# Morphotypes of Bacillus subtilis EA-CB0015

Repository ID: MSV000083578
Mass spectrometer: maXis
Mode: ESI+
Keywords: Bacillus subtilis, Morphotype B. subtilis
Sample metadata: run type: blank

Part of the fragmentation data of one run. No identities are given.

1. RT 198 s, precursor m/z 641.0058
mz,intensity
98.975,4
191.953,5
226.874,5
269.931,5
350.945,5
391.981,5
455.989,8
517.894,5
518.006,10
540.011,6
541.961,4
582.033,14
583.035,6
594.762,5
601.927,8
602.026,100
603.022,15
622.044,8
641.000,12

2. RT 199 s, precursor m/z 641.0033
mz,intensity
99.992,6
125.994,5
168.000,5
191.931,7
251.059,5
331.961,5
406.849,5
408.909,5
425.198,8
455.971,5
477.986,6
517.977,6
539.998,17
562.023,7
562.995,5
582.014,21
601.857,8
602.027,100
603.032,23
620.988,7
637.962,8
641.007,8

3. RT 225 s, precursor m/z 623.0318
mz,intensity
269.936,4
287.948,5
289.941,8
290.925,4
291.939,5
331.952,10
333.949,5
351.960,10
393.969,26
395.964,4
413.975,14
415.972,16
455.986,23
457.984,7
475.992,24
477.988,40
478.989,4
540.005,100
541.009,12
558.016,35
559.020,5
623.032,83

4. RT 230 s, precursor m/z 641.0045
mz,intensity
128.053,7
193.057,7
248.970,5
251.174,8
330.991,7
477.990,10
518.026,5
520.010,5
523.450,5
537.945,7
540.013,5
582.021,11
601.940,8
602.020,100
603.031,14
628.848,7

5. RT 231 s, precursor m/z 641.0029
mz,intensity
175.022,4
248.978,4
256.963,4
299.985,6
373.933,4
416.933,5
514.941,4
518.013,6
539.994,9
544.025,5
548.813,6
561.959,4
562.032,6
582.044,4
596.236,4
601.846,4
601.962,6
602.024,100
603.030,8
619.930,4
637.969,4
640.997,7

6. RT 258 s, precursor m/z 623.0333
mz,intensity
269.939,6
287.949,5
289.943,7
290.927,6
329.956,4
331.955,15
333.950,4
351.958,10
353.954,6
373.961,5
393.969,24
413.975,15
415.971,15
455.987,19
457.984,7
475.992,23
477.989,39
478.990,6
540.007,100
541.009,10
558.016,33
623.032,89

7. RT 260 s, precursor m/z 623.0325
mz,intensity
269.935,5
287.949,4
289.943,9
291.940,6
331.954,13
333.946,5
351.960,10
353.953,7
373.963,5
393.969,25
413.977,16
415.970,16
455.987,22
457.984,6
475.994,26
477.989,41
478.987,5
540.006,100
541.008,11
558.014,34
559.020,5
623.031,91

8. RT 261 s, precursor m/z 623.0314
mz,intensity
245.938,4
287.947,5
289.942,8
331.951,12
351.961,7
352.946,4
353.953,4
373.964,5
391.976,4
393.970,24
395.963,5
413.976,14
415.971,16
455.987,19
457.983,8
475.992,23
477.988,39
540.005,96
541.007,13
558.016,32
559.021,4
623.031,100

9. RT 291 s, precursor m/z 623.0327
mz,intensity
269.935,5
287.947,4
289.942,8
291.939,4
311.948,5
331.952,12
333.950,5
351.960,8
352.944,4
353.955,5
393.970,23
413.975,15
415.972,16
455.986,20
457.981,7
475.995,24
477.990,43
478.988,5
540.006,100
541.009,12
558.018,33
623.032,94

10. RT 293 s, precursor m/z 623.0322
mz,intensity
125.992,5
269.939,5
287.948,5
289.942,7
290.928,6
331.954,12
351.962,9
353.955,6
373.962,6
393.970,24
395.967,5
413.976,15
415.972,15
455.987,22
457.984,7
475.994,25
477.989,42
478.988,5
540.006,100
541.012,12
558.016,34
623.032,90

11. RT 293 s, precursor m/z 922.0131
mz,intensity
205.022,4
301.129,4
333.948,5
367.109,4
436.825,3
525.970,5
645.037,4
651.785,3
789.987,6
922.021,100

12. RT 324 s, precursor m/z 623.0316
mz,intensity
245.936,4
269.936,6
289.943,8
309.950,4
331.953,11
333.950,5
351.959,10
353.955,6
373.962,4
393.969,21
413.977,14
415.972,11
455.989,19
457.982,8
475.993,20
477.989,38
478.987,4
494.004,4
540.005,100
541.010,10
558.016,27
623.031,88

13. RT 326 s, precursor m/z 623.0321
mz,intensity
269.937,4
287.946,5
289.943,7
290.926,4
329.957,5
331.953,13
333.949,5
351.958,8
391.972,4
393.970,23
413.977,16
415.972,14
455.989,19
457.982,5
475.994,22
477.989,38
478.988,4
540.007,100
541.010,11
558.018,36
559.021,5
623.034,85

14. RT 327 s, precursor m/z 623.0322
mz,intensity
125.992,5
269.936,5
289.943,8
331.953,12
333.950,5
351.959,8
353.958,7
373.963,5
393.970,24
395.965,6
413.977,15
415.973,16
455.987,21
457.983,8
475.992,23
477.989,39
478.983,4
540.006,100
541.010,13
558.017,35
559.018,5
623.032,91

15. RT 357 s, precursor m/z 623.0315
mz,intensity
289.941,6
290.925,5
291.940,5
329.960,5
331.954,13
333.950,5
351.958,11
352.945,4
353.954,7
371.969,5
393.971,29
413.976,14
415.973,16
455.987,22
457.983,10
475.994,24
477.989,41
478.984,5
540.006,100
541.006,14
558.017,36
623.033,89

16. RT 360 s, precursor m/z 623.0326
mz,intensity
269.937,6
287.947,5
289.942,7
290.929,6
291.940,5
331.952,14
351.959,12
353.957,5
373.965,5
393.969,25
413.976,14
415.970,18
455.986,21
457.981,8
475.993,23
477.989,36
478.987,5
540.006,100
541.009,13
558.017,33
559.020,5
623.030,82

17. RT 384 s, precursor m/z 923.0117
mz,intensity
118.967,9
245.063,8
285.257,9
301.141,100
302.147,37
368.974,9
396.941,8
413.190,10
550.957,8
576.263,8
592.986,10
672.560,9
677.974,8
738.856,8
789.975,10
923.014,40

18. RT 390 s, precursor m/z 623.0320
mz,intensity
287.946,6
289.942,10
291.939,6
329.956,5
331.953,16
333.946,5
349.960,5
351.959,10
373.968,6
393.968,27
395.962,5
413.976,17
415.970,18
455.990,22
457.983,8
475.995,23
477.989,43
540.006,100
541.008,11
558.015,34
559.026,5
623.032,86

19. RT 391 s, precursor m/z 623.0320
mz,intensity
125.993,4
269.938,5
287.946,4
289.941,7
291.938,4
329.959,5
331.952,12
351.959,8
353.955,5
373.962,5
393.970,24
395.969,6
413.977,16
415.975,14
455.987,21
457.981,8
475.992,24
477.989,47
540.006,100
541.007,12
558.017,34
623.033,91

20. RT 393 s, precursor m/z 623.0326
mz,intensity
204.974,4
269.935,7
287.948,5
289.944,8
329.959,5
331.955,13
351.958,9
353.956,5
373.966,7
393.969,26
395.965,5
413.978,15
415.974,14
455.987,20
457.982,7
475.993,25
477.989,36
478.988,6
540.007,100
541.007,14
558.017,30
623.033,85

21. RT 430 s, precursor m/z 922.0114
mz,intensity
164.940,5
185.054,5
209.077,5
289.177,4
320.080,5
366.149,4
568.911,4
789.995,11
860.082,5
922.017,100

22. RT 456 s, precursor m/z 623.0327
mz,intensity
204.974,5
287.946,7
289.944,8
290.925,6
329.958,4
331.953,15
351.961,10
353.959,6
371.967,5
393.970,27
395.969,7
413.976,17
415.974,15
455.988,23
457.979,7
475.993,21
477.989,42
478.985,5
540.007,100
541.008,12
558.018,33
623.033,86

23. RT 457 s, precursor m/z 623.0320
mz,intensity
287.945,5
289.943,8
290.927,6
291.936,6
331.952,13
351.959,9
352.944,6
353.954,6
373.965,5
393.971,28
395.971,5
413.978,14
415.973,13
455.986,21
457.986,7
475.992,26
477.988,42
478.992,5
540.007,100
541.010,14
558.016,34
623.035,82

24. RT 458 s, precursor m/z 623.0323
mz,intensity
269.939,6
289.944,7
290.929,5
291.939,6
309.948,5
331.955,12
349.962,6
351.957,9
353.954,5
373.965,6
393.969,22
413.976,13
415.972,14
455.987,16
457.979,6
475.993,19
477.988,37
478.991,6
540.006,100
541.008,12
558.019,33
623.033,70

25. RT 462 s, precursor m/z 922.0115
mz,intensity
209.062,5
211.108,4
211.137,5
215.147,5
258.908,5
278.973,4
284.810,4
428.266,4
453.943,4
523.473,5
553.519,4
620.557,4
677.982,5
753.474,6
859.367,4
922.015,100

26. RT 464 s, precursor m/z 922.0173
mz,intensity
178.124,7
200.893,7
211.204,5
254.255,5
301.169,6
341.170,6
504.661,5
523.469,18
551.511,5
605.301,5
645.019,6
754.468,6
781.503,5
872.461,5
922.015,100

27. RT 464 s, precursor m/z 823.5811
mz,intensity
97.105,3
101.106,3
129.105,4
151.120,3
182.052,4
209.074,3
225.194,3
239.229,3
266.082,5
270.766,3
274.309,3
285.241,10
301.118,20
355.062,3
356.022,4
427.251,3
488.055,3
523.398,4
523.469,100
524.471,33
525.479,5
574.889,3

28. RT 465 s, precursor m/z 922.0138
mz,intensity
239.988,3
281.142,3
292.921,3
301.116,4
308.185,3
446.792,3
523.472,19
524.464,5
677.985,5
708.419,4
728.582,4
742.955,4
753.472,4
890.314,3
922.016,100

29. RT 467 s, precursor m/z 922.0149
mz,intensity
176.999,4
182.896,6
238.975,4
302.812,4
347.999,5
348.152,4
348.983,4
447.710,4
523.470,13
524.477,6
625.769,4
677.970,4
734.664,4
741.988,4
922.016,100

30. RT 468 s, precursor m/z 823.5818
mz,intensity
95.089,6
109.101,9
123.119,7
129.106,5
186.113,5
194.206,4
217.121,5
239.237,9
284.083,6
285.242,4
301.120,22
523.401,7
523.475,100
524.474,50
525.472,12
767.485,5
823.588,14

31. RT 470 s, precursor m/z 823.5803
mz,intensity
95.083,6
109.105,9
111.119,4
123.113,3
124.062,4
184.894,3
207.207,3
211.177,3
213.064,4
284.081,4
301.066,4
301.115,25
302.122,4
303.132,4
347.001,4
376.161,4
463.009,4
523.391,5
523.472,100
524.472,39
525.479,11
526.504,3

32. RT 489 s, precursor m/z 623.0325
mz,intensity
245.937,6
269.938,7
287.947,7
289.941,8
290.926,5
291.937,5
329.957,5
331.952,19
351.959,12
353.956,9
373.960,5
393.970,28
413.977,14
415.972,16
455.987,22
457.981,8
475.995,24
477.989,43
540.006,100
541.010,14
558.020,35
623.031,82

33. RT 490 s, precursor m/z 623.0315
mz,intensity
269.938,4
287.947,6
289.941,8
291.939,5
311.948,5
331.952,10
351.957,8
353.957,5
373.963,4
393.969,24
395.967,7
413.976,15
415.971,18
455.985,20
457.982,6
475.991,23
477.988,40
478.980,6
540.005,100
541.007,13
558.017,30
623.032,81

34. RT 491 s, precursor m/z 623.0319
mz,intensity
125.993,5
287.947,7
289.943,7
291.935,6
311.947,5
331.952,17
333.952,5
351.959,14
352.944,7
353.953,6
393.972,29
395.963,6
413.976,15
415.973,18
455.985,21
457.981,9
475.993,29
477.988,40
540.005,100
541.013,11
558.016,29
623.030,80

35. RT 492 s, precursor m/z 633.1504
mz,intensity
163.167,3
223.069,8
224.063,7
225.049,13
227.035,3
229.031,3
285.008,5
286.007,6
287.005,5
299.057,12
300.062,6
301.060,13
305.020,4
355.079,9
356.066,10
357.059,15
360.020,5
363.020,7
373.083,10
375.081,5
432.082,4
633.149,100

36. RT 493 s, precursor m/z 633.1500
mz,intensity
167.053,9
169.051,9
224.064,21
225.050,16
226.037,8
227.037,10
285.004,11
286.012,6
287.011,6
288.012,6
288.997,6
299.063,10
300.059,17
301.068,19
303.053,8
355.066,17
356.067,17
357.068,15
359.035,7
396.191,6
431.083,6
633.151,100

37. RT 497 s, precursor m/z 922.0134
mz,intensity
185.868,6
198.973,9
247.119,6
292.233,7
466.336,6
521.213,6
523.479,24
524.477,9
537.491,12
722.490,6
735.458,6
790.002,5
791.324,7
823.377,7
922.008,100

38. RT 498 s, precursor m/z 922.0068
mz,intensity
124.090,5
164.029,5
175.075,4
189.047,4
198.979,8
210.109,5
223.056,5
271.969,4
284.821,4
295.114,6
349.093,5
352.905,4
435.200,4
447.390,4
493.315,4
523.475,12
524.496,5
537.491,5
753.458,5
755.416,5
790.001,6
922.014,100

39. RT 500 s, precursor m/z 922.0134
mz,intensity
147.069,5
166.097,5
198.979,8
331.071,5
362.765,5
523.475,15
524.464,10
537.496,8
538.481,5
582.212,5
739.474,6
753.474,9
754.451,7
922.012,100

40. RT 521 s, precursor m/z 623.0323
mz,intensity
287.947,6
289.941,9
290.928,5
329.957,7
331.953,11
333.951,6
351.959,12
353.954,6
373.965,5
393.970,29
395.965,6
413.975,13
415.973,13
416.959,6
455.987,27
457.984,6
475.994,24
477.989,47
540.007,100
541.008,9
558.018,36
623.033,81

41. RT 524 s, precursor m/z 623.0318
mz,intensity
269.933,6
289.944,10
290.925,5
291.938,6
329.956,6
331.952,14
333.950,6
351.960,9
353.953,7
373.962,5
393.970,25
413.974,18
415.971,16
455.989,18
457.984,8
475.992,26
477.989,37
478.984,6
540.006,100
541.010,13
558.015,33
623.032,82

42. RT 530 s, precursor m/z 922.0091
mz,intensity
127.114,6
140.067,8
190.912,6
198.973,8
209.080,7
221.038,6
251.107,7
251.169,6
273.091,8
317.068,8
324.156,6
348.000,6
414.194,6
436.305,6
443.324,7
472.344,7
490.025,6
499.837,6
523.472,12
753.472,9
922.018,100

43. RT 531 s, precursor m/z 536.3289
mz,intensity
147.119,6
253.042,100
254.046,10
271.048,8
281.292,3
282.274,18
283.281,3
294.072,2
309.104,95
310.105,14
311.111,2
327.113,7
350.123,2
365.073,3
365.167,69
366.171,16
383.179,5
406.192,3
421.232,13
422.236,2
477.290,3
499.277,5

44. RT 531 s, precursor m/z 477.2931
mz,intensity
105.070,2
147.116,7
253.042,100
254.044,8
271.055,5
309.104,43
310.107,7
327.113,4
365.104,2
365.167,13
366.166,3

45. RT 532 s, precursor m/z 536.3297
mz,intensity
147.119,8
177.010,2
235.125,2
253.041,100
254.046,12
271.044,5
281.295,4
282.279,23
299.306,3
309.104,91
310.107,12
311.115,5
327.117,5
328.108,2
365.165,70
366.170,11
367.173,2
383.176,2
406.179,2
421.227,6
422.230,2
477.288,4

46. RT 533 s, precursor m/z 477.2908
mz,intensity
109.064,4
129.089,5
137.064,5
147.118,17
162.079,4
177.015,4
178.098,4
197.080,4
253.042,100
254.047,26
265.132,4
271.057,6
293.077,4
294.067,4
309.104,96
310.042,4
310.106,15
327.112,4
365.166,20
366.171,6
419.232,5
421.227,7

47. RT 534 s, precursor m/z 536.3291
mz,intensity
95.089,8
147.112,5
189.166,5
239.240,9
253.041,98
254.043,12
271.046,7
281.299,7
282.279,56
283.286,13
285.819,5
299.308,14
309.058,5
309.103,100
310.105,7
327.120,6
336.798,6
365.167,55
366.167,19
409.795,7
421.240,5
499.288,4

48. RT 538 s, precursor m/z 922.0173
mz,intensity
95.087,7
165.092,5
178.116,6
190.901,17
216.090,5
223.095,6
284.831,5
285.791,5
296.975,6
323.141,12
338.187,5
551.513,8
556.863,5
753.456,10
753.508,7
754.466,5
790.005,8
922.017,100

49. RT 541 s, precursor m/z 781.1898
mz,intensity
167.058,8
223.065,13
225.048,7
225.060,8
285.008,6
286.015,5
299.067,13
300.066,8
301.041,5
302.060,5
305.012,5
355.070,17
356.069,19
357.071,23
359.028,10
359.055,5
360.019,9
361.027,7
371.104,9
374.077,6
431.090,6
781.188,100

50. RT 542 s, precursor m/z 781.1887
mz,intensity
167.062,7
169.051,5
223.061,12
224.067,15
225.055,7
226.042,5
285.003,11
286.014,5
287.017,7
299.066,16
300.061,14
301.058,11
355.066,23
356.069,16
357.066,9
358.070,9
359.030,13
360.024,10
361.019,11
371.103,7
374.093,8
781.188,100

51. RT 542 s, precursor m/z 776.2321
mz,intensity
167.052,29
223.065,31
224.066,15
225.040,24
281.052,13
285.010,32
286.003,12
299.058,87
300.055,15
303.018,12
355.068,100
356.072,48
357.064,19
358.074,12
358.983,11
359.027,54
371.101,39
373.086,23
374.078,11
429.085,23
430.084,13
537.475,12

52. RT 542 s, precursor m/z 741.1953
mz,intensity
149.046,9
167.056,21
168.055,7
195.001,16
198.972,8
225.045,14
239.095,24
240.092,6
281.051,12
285.010,8
299.060,100
300.062,18
301.059,11
344.973,10
355.071,14
359.024,37
360.021,10
361.026,9
415.041,17
513.245,7
523.470,16
739.462,8

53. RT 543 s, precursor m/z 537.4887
mz,intensity
109.063,6
223.090,7
253.043,31
281.279,7
282.279,100
283.281,17
287.020,5
299.309,15
301.825,7
307.107,6
309.105,27
310.103,6
311.110,5
327.108,6
336.803,11
363.794,6
365.168,16
421.226,6
426.805,8
471.811,6
535.298,7
537.492,13

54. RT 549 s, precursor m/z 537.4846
mz,intensity
109.104,9
237.100,7
253.048,14
254.047,10
281.295,16
282.243,10
282.279,100
282.926,6
283.277,12
299.303,7
307.102,9
307.146,6
309.101,22
336.801,8
359.808,7
363.786,7
365.171,18
366.155,7
369.119,7
426.795,7
489.785,11
537.489,8

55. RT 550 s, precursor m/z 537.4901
mz,intensity
95.089,9
177.085,6
197.077,6
223.106,6
227.895,6
253.040,41
265.107,8
281.293,16
282.279,100
283.277,37
299.304,19
303.821,8
308.198,7
309.115,19
326.818,6
336.801,10
354.813,6
363.164,8
365.161,16
381.804,6
408.792,10
444.820,7

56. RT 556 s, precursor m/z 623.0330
mz,intensity
125.993,5
287.940,5
289.942,10
291.938,7
331.952,18
333.950,6
349.963,5
351.961,9
353.951,5
393.971,24
395.965,6
413.977,16
415.973,14
455.987,21
457.982,7
475.996,25
477.991,37
478.988,4
540.005,100
541.009,9
558.016,37
623.031,82

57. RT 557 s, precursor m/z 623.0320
mz,intensity
125.992,7
269.934,8
274.935,6
289.939,8
291.939,7
311.944,5
329.957,5
331.953,17
351.962,8
353.953,7
393.972,26
413.980,16
415.972,19
455.989,28
457.985,11
475.991,32
477.990,44
478.987,6
540.006,100
541.010,14
558.016,37
623.032,100

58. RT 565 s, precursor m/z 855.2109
mz,intensity
223.063,14
224.062,10
225.047,16
285.007,20
286.010,12
287.009,12
299.063,30
300.067,10
301.062,10
355.065,52
356.066,18
357.066,38
358.069,19
359.029,14
360.027,10
361.025,16
371.099,18
373.077,10
429.089,8
431.086,8
448.121,7
855.208,100

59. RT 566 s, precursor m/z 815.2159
mz,intensity
167.057,65
221.088,13
225.038,38
239.092,53
240.094,21
281.052,19
282.053,12
285.012,41
286.008,11
299.059,99
300.057,35
323.140,11
326.967,11
355.069,100
356.075,27
357.069,18
359.029,61
360.037,19
373.096,14
415.035,20
418.992,11
429.090,17

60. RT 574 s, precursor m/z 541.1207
mz,intensity
105.071,3
123.043,4
135.120,3
149.045,4
151.043,4
167.057,12
169.051,3
170.062,3
225.056,4
241.094,3
282.297,8
283.043,3
283.293,7
299.010,4
300.043,6
300.068,6
301.062,14
346.977,5
357.842,3
414.273,3
539.266,3
541.120,100

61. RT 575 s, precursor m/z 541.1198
mz,intensity
110.076,7
125.087,9
150.047,9
167.060,9
169.103,6
170.054,7
179.068,10
237.076,6
275.272,11
282.288,16
299.061,7
300.057,15
301.064,27
302.061,10
340.264,6
346.989,10
356.878,6
419.015,7
499.266,8
538.276,6
538.505,6
541.119,100

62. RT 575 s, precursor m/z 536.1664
mz,intensity
149.044,19
167.054,55
168.057,23
225.044,25
239.091,10
253.044,10
281.048,15
282.279,38
283.035,12
283.278,16
299.061,100
300.060,33
301.060,18
318.794,15
336.800,19
341.024,11
344.974,22
365.166,9
381.797,24
408.791,13
417.034,9
426.799,16

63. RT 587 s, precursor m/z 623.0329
mz,intensity
267.948,4
290.925,6
291.942,5
311.943,7
331.953,13
351.956,8
352.945,5
353.947,4
371.949,5
391.978,4
393.968,24
413.975,14
415.972,17
455.982,20
457.984,6
475.996,15
477.991,30
540.005,100
541.006,10
558.016,36
559.017,6
623.031,73
